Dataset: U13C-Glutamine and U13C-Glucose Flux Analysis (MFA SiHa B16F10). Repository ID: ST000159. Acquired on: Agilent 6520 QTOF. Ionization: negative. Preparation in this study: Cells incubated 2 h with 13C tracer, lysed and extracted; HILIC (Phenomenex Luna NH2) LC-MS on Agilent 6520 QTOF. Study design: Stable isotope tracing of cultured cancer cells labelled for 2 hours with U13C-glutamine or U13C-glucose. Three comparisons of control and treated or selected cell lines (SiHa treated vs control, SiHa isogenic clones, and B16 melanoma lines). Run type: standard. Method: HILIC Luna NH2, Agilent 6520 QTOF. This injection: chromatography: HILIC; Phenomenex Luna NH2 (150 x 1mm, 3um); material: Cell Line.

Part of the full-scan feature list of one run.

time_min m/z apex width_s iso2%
10.74 709.197 1.1e3 25 -
10.74 456.845 1.1e3 7 -
10.76 247.043 1.8e3 10 -
10.76 322.869 1.7e3 61 -
10.76 333.001 1.2e3 7 -
10.78 401.932 1.5e3 44 -
10.78 296.893 1.4e3 9 -
10.78 334.853 1.2e3 34 -
10.78 480.283 1.1e3 12 -
10.78 365.115 1.1e3 10 -
10.79 429.062 1.3e3 15 -
10.79 652.183 1.1e3 26 -
10.81 534.812 2.3e3 47 -
10.81 630.755 1.4e3 10 -
10.81 605.205 1.4e3 11 -
10.83 332.998 1.4e3 60 -
10.83 483.298 1.2e3 30 -
10.83 605.195 1.2e3 24 -
10.84 623.206 2.7e3 142 -
10.84 353.124 1.4e3 10 -
10.84 171.102 1.2e3 43 -
10.86 433.833 1.7e3 45 -
10.86 311.997 1.4e3 58 -
10.86 373.048 1.2e3 26 -
10.86 373.955 1.2e3 29 -
10.88 373.871 2.7e3 13 -
10.88 311.166 1.9e3 15 -
10.88 242.103 1.7e3 24 -
10.88 585.340 1.5e3 69 -
10.88 389.983 1.4e3 19 -
10.88 339.884 1.4e3 15 -
10.88 357.000 1.2e3 19 -
10.88 358.008 1.1e3 55 -
10.88 632.201 1.1e3 11 -
10.89 267.147 1.5e3 60 -
10.89 475.844 1.4e3 45 -
10.91 456.839 1.6e3 21 -
10.91 267.144 1.5e3 11 -
10.91 364.823 1.2e3 10 -
10.91 524.223 1.1e3 5 -
10.97 331.852 1.8e3 21 -
10.97 254.023 1.6e3 51 -
10.97 572.244 1.5e3 70 -
10.99 389.986 1.4e3 5 -
10.99 314.901 1.2e3 28 -
10.99 573.241 1.1e3 22 -
11.01 398.866 1.6e3 43 -
11.01 353.137 1.4e3 4 -
11.01 467.300 1.3e3 15 -
11.01 684.183 1.1e3 30 -
11.03 1040.045 1.9e3 107 -
11.03 377.275 1.8e3 34 -
11.03 553.772 1.6e3 36 -
11.03 173.078 1.1e3 99 -
11.04 365.110 1.3e3 22 -
11.04 429.062 1.2e3 5 -
11.04 480.286 1.1e3 39 -
11.06 472.299 1.8e3 54 -
11.06 295.158 1.7e3 26 -
11.06 605.193 1.2e3 10 -
11.07 332.001 2.3e3 155 -
11.07 335.906 2.0e3 57 -
11.07 280.363 1.2e3 13 -
11.07 332.864 1.1e3 21 -
11.09 235.922 1.2e3 47 -
11.11 649.221 2.0e3 151 -
11.11 498.309 1.2e3 23 -
11.12 571.244 3.1e3 225 -
11.14 630.748 1.8e3 42 -
11.14 325.175 1.6e3 11 -
11.14 405.983 1.6e3 54 -
11.14 356.995 1.4e3 37 -
11.14 339.879 1.4e3 24 -
11.14 257.957 1.2e3 26 -
11.14 605.202 1.2e3 14 -
11.14 557.224 1.2e3 14 -
11.14 573.232 1.2e3 6 -
11.14 443.090 1.1e3 15 -
11.16 325.181 1.6e3 37 -
11.16 709.187 1.4e3 93 -
11.16 330.014 1.3e3 32 -
11.16 339.885 1.3e3 9 -
11.21 457.231 2.5e3 34 -
11.21 373.953 1.5e3 24 -
11.21 318.920 1.1e3 7 -
11.22 314.986 2.4e3 72 -
11.22 398.869 1.4e3 15 -
11.22 427.002 1.2e3 32 -
11.24 392.963 2.6e3 49 -
11.24 546.231 2.1e3 180 -
11.24 356.855 1.3e3 59 -
11.24 227.897 1.2e3 23 -
11.24 332.871 1.2e3 12 -
11.24 351.101 1.1e3 8 -
11.26 409.829 1.6e3 81 -
11.26 494.796 1.1e3 13 -
11.27 347.015 1.6e3 58 -
11.27 476.841 1.5e3 35 -
11.27 389.983 1.3e3 57 -
11.27 413.054 1.3e3 47 -
